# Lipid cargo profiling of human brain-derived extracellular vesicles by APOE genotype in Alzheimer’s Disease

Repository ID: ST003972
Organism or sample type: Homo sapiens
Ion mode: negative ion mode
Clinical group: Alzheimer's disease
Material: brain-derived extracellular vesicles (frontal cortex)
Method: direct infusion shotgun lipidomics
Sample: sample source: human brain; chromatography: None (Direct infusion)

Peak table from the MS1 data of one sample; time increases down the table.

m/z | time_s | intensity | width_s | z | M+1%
763.526 | 141 | 4.3e4 | 3 | - | -
671.595 | 142 | 3.8e4 | 6 | - | -
654.949 | 143 | 3.4e4 | 3 | - | -
565.439 | 143 | 3.6e4 | 6 | - | -
819.554 | 143 | 3.5e4 | 3 | - | -
846.504 | 144 | 3.1e4 | 3 | - | -
774.965 | 144 | 2.1e4 | 4 | - | -
925.812 | 144 | 4.4e4 | 8 | - | -
711.498 | 144 | 3.6e4 | 5 | - | -
912.463 | 144 | 3.5e4 | 3 | - | -
959.870 | 144 | 3.4e4 | 4 | - | -
669.580 | 144 | 2.6e4 | 3 | - | -
804.517 | 145 | 5.3e4 | 5 | - | -
756.519 | 145 | 4.4e4 | 2 | - | -
794.951 | 146 | 5.1e4 | 5 | - | -
819.616 | 146 | 4.5e4 | 10 | - | -
779.520 | 146 | 3.9e4 | 7 | - | -
765.527 | 146 | 2.7e4 | 6 | - | -
634.337 | 147 | 8.2e4 | 5 | - | -
742.942 | 147 | 7.8e4 | 5 | - | -
844.536 | 147 | 7.6e4 | 6 | - | -
556.305 | 147 | 7.5e4 | 6 | - | -
943.805 | 147 | 7.3e4 | 5 | - | -
694.475 | 147 | 7.2e4 | 6 | - | -
901.629 | 147 | 7.1e4 | 7 | - | -
833.520 | 147 | 6.9e4 | 4 | - | -
917.542 | 147 | 6.9e4 | 7 | - | -
638.368 | 147 | 6.9e4 | 4 | - | -
563.336 | 147 | 6.8e4 | 3 | - | -
660.554 | 147 | 6.7e4 | 7 | - | -
813.513 | 147 | 6.3e4 | 5 | - | -
870.552 | 147 | 6.2e4 | 4 | - | -
756.556 | 147 | 6.0e4 | 6 | - | -
782.549 | 147 | 5.9e4 | 6 | - | -
614.529 | 147 | 5.8e4 | 6 | - | -
837.949 | 147 | 5.7e4 | 3 | - | -
823.531 | 147 | 5.5e4 | 7 | - | -
749.533 | 147 | 5.4e4 | 5 | - | -
828.540 | 147 | 5.4e4 | 5 | - | -
878.667 | 147 | 5.2e4 | 10 | - | -
940.831 | 147 | 5.2e4 | 4 | - | -
827.493 | 147 | 5.1e4 | 31 | - | -
653.493 | 147 | 5.1e4 | 5 | - | -
846.623 | 147 | 5.1e4 | 11 | - | -
971.945 | 147 | 4.8e4 | 8 | - | -
623.529 | 147 | 4.4e4 | 4 | - | -
858.625 | 147 | 8.2e4 | 5 | - | -
608.321 | 147 | 7.9e4 | 3 | - | -
727.529 | 147 | 7.4e4 | 4 | - | -
792.554 | 147 | 7.4e4 | 5 | - | -
780.518 | 147 | 7.0e4 | 4 | - | -
900.527 | 147 | 7.0e4 | 6 | - | -
821.536 | 147 | 6.9e4 | 6 | - | -
830.555 | 147 | 6.7e4 | 15 | - | -
606.342 | 147 | 6.6e4 | 4 | - | -
648.353 | 147 | 6.6e4 | 3 | - | -
723.498 | 147 | 6.4e4 | 5 | - | -
832.645 | 147 | 6.3e4 | 4 | - | -
782.569 | 147 | 6.3e4 | 7 | - | -
834.565 | 147 | 6.2e4 | 5 | - | -
729.545 | 147 | 6.2e4 | 5 | - | -
819.518 | 147 | 6.0e4 | 3 | - | -
773.554 | 147 | 5.9e4 | 5 | - | -
865.574 | 147 | 5.8e4 | 6 | - | -
916.521 | 147 | 5.6e4 | 9 | - | -
942.929 | 147 | 5.5e4 | 6 | - | -
893.538 | 147 | 5.3e4 | 4 | - | -
565.334 | 147 | 5.2e4 | 6 | - | -
837.625 | 147 | 5.2e4 | 5 | - | -
692.944 | 147 | 5.0e4 | 7 | - | -
850.556 | 147 | 5.0e4 | 6 | - | -
798.530 | 147 | 4.9e4 | 4 | - | -
660.524 | 147 | 3.9e4 | 11 | - | -
632.493 | 148 | 7.9e4 | 6 | - | -
902.936 | 148 | 7.5e4 | 6 | - | -
828.578 | 148 | 7.0e4 | 6 | - | -
976.932 | 148 | 6.8e4 | 4 | - | -
592.950 | 148 | 6.7e4 | 6 | - | -
655.564 | 148 | 5.7e4 | 4 | - | -
823.566 | 148 | 5.6e4 | 5 | - | -
711.627 | 148 | 5.5e4 | 7 | - | -
584.518 | 148 | 5.0e4 | 23 | - | -
614.492 | 148 | 4.8e4 | 13 | - | -
710.952 | 149 | 3.7e4 | 6 | - | -
890.669 | 149 | 2.7e4 | 6 | - | -
910.940 | 149 | 2.0e4 | 3 | - | -
854.502 | 152 | 6.6e4 | 5 | - | -
836.620 | 152 | 6.4e4 | 9 | 1 | 64
765.553 | 152 | 5.7e4 | 4 | - | -
754.942 | 152 | 5.0e4 | 14 | - | -
737.493 | 152 | 4.4e4 | 22 | - | -
866.658 | 152 | 4.2e4 | 10 | - | -
804.515 | 152 | 3.3e4 | 3 | - | -
860.674 | 152 | 3.3e4 | 5 | - | -
720.940 | 152 | 3.1e4 | 8 | - | -
968.832 | 152 | 3.1e4 | 5 | - | -
819.552 | 152 | 2.8e4 | 5 | - | -
687.607 | 152 | 6.7e4 | 11 | - | -
606.378 | 152 | 5.9e4 | 3 | - | -
837.585 | 152 | 4.8e4 | 4 | - | -
638.368 | 152 | 4.6e4 | 8 | - | -
709.442 | 152 | 4.5e4 | 3 | - | -
763.527 | 152 | 4.4e4 | 19 | - | -
854.521 | 152 | 4.0e4 | 3 | - | -
659.948 | 152 | 3.8e4 | 8 | - | -
779.521 | 152 | 3.8e4 | 6 | - | -
702.545 | 152 | 3.8e4 | 3 | - | -
669.580 | 152 | 3.7e4 | 5 | - | -
784.510 | 153 | 3.3e4 | 5 | - | -
601.461 | 153 | 2.6e4 | 3 | - | -
721.864 | 153 | 2.3e4 | 5 | - | -
762.507 | 153 | 2.9e4 | 5 | - | -
623.529 | 156 | 3.0e4 | 3 | - | -
721.504 | 158 | 7.9e4 | 4 | - | -
769.571 | 158 | 7.6e4 | 3 | - | -
631.508 | 158 | 7.6e4 | 4 | - | -
901.546 | 158 | 7.5e4 | 3 | 1 | 62
727.475 | 158 | 7.4e4 | 18 | - | -
796.515 | 158 | 7.1e4 | 3 | - | -
668.379 | 158 | 7.1e4 | 12 | - | -
699.479 | 158 | 7.0e4 | 4 | - | -
819.520 | 158 | 6.4e4 | 5 | - | -
819.537 | 158 | 6.2e4 | 4 | - | -
754.577 | 158 | 6.0e4 | 4 | - | -
870.515 | 158 | 5.0e4 | 10 | - | -
736.406 | 158 | 4.9e4 | 5 | - | -
847.628 | 158 | 4.9e4 | 4 | - | -
756.519 | 158 | 4.9e4 | 14 | - | -
832.645 | 158 | 4.9e4 | 15 | - | -
878.668 | 158 | 4.9e4 | 7 | - | -
728.525 | 158 | 4.9e4 | 6 | - | -
782.568 | 158 | 4.8e4 | 7 | - | -
820.951 | 158 | 4.8e4 | 4 | - | -
976.872 | 158 | 4.8e4 | 8 | - | -
714.302 | 158 | 4.7e4 | 14 | - | -
788.583 | 158 | 4.5e4 | 4 | - | -
777.565 | 158 | 4.4e4 | 4 | - | -
836.849 | 158 | 4.3e4 | 8 | - | -
845.611 | 158 | 4.3e4 | 6 | - | -
827.493 | 158 | 4.3e4 | 9 | - | -
678.363 | 158 | 4.1e4 | 6 | - | -
772.515 | 158 | 4.0e4 | 5 | - | -
958.923 | 158 | 3.9e4 | 9 | - | -
934.539 | 158 | 8.2e4 | 2 | - | -
800.509 | 158 | 8.2e4 | 4 | - | -
608.321 | 158 | 7.8e4 | 2 | - | -
764.523 | 158 | 7.6e4 | 8 | - | -
915.644 | 158 | 7.6e4 | 3 | - | -
757.503 | 158 | 6.9e4 | 4 | - | -
866.592 | 158 | 6.8e4 | 4 | - | -
903.610 | 158 | 6.8e4 | 5 | - | -
739.510 | 158 | 6.7e4 | 6 | - | -
820.513 | 158 | 6.7e4 | 4 | - | -
647.466 | 158 | 6.3e4 | 3 | - | -
823.565 | 158 | 6.2e4 | 6 | - | -
765.553 | 158 | 5.8e4 | 4 | - | -
778.540 | 158 | 5.7e4 | 4 | - | -
723.497 | 158 | 5.4e4 | 5 | - | -
620.357 | 158 | 5.4e4 | 9 | - | -
636.388 | 158 | 5.4e4 | 4 | - | -
828.540 | 158 | 5.3e4 | 4 | - | -
686.270 | 158 | 5.1e4 | 7 | - | -
565.439 | 158 | 4.7e4 | 18 | - | -
752.559 | 158 | 4.5e4 | 6 | - | -
837.949 | 158 | 4.3e4 | 3 | - | -
608.357 | 158 | 4.2e4 | 7 | - | -
622.337 | 158 | 4.1e4 | 5 | - | -
876.652 | 158 | 4.0e4 | 7 | - | -
774.966 | 158 | 3.8e4 | 5 | - | -
861.945 | 158 | 3.8e4 | 4 | - | -
560.591 | 159 | 4.3e4 | 13 | - | -
762.507 | 160 | 4.8e4 | 5 | - | -
630.551 | 160 | 3.2e4 | 4 | - | -
558.594 | 160 | 2.8e4 | 11 | - | -
819.616 | 160 | 2.6e4 | 4 | - | -
698.604 | 160 | 2.9e4 | 8 | - | -
854.936 | 160 | 2.6e4 | 5 | - | -
728.479 | 160 | 2.3e4 | 4 | - | -
710.952 | 161 | 2.8e4 | 5 | - | -
627.560 | 161 | 2.8e4 | 6 | - | -
927.938 | 162 | 3.3e4 | 3 | - | -
804.516 | 162 | 2.7e4 | 3 | - | -
661.548 | 162 | 4.1e4 | 4 | - | -
677.492 | 162 | 2.5e4 | 3 | - | -
670.960 | 162 | 2.4e4 | 5 | - | -
871.951 | 164 | 6.9e4 | 7 | - | -
728.525 | 164 | 6.0e4 | 4 | - | -
624.352 | 164 | 5.0e4 | 13 | - | -
718.540 | 164 | 5.0e4 | 3 | - | -
739.511 | 164 | 4.9e4 | 4 | - | -
654.363 | 164 | 4.5e4 | 6 | - | -
745.523 | 164 | 4.3e4 | 8 | - | -
692.379 | 164 | 4.0e4 | 3 | - | -
664.348 | 164 | 4.0e4 | 5 | - | -
837.948 | 164 | 3.8e4 | 12 | - | -
805.504 | 164 | 3.8e4 | 6 | - | -
601.324 | 164 | 3.8e4 | 12 | - | -
676.950 | 164 | 3.4e4 | 12 | - | -
715.569 | 164 | 3.6e4 | 10 | - | -
818.629 | 164 | 3.5e4 | 5 | - | -
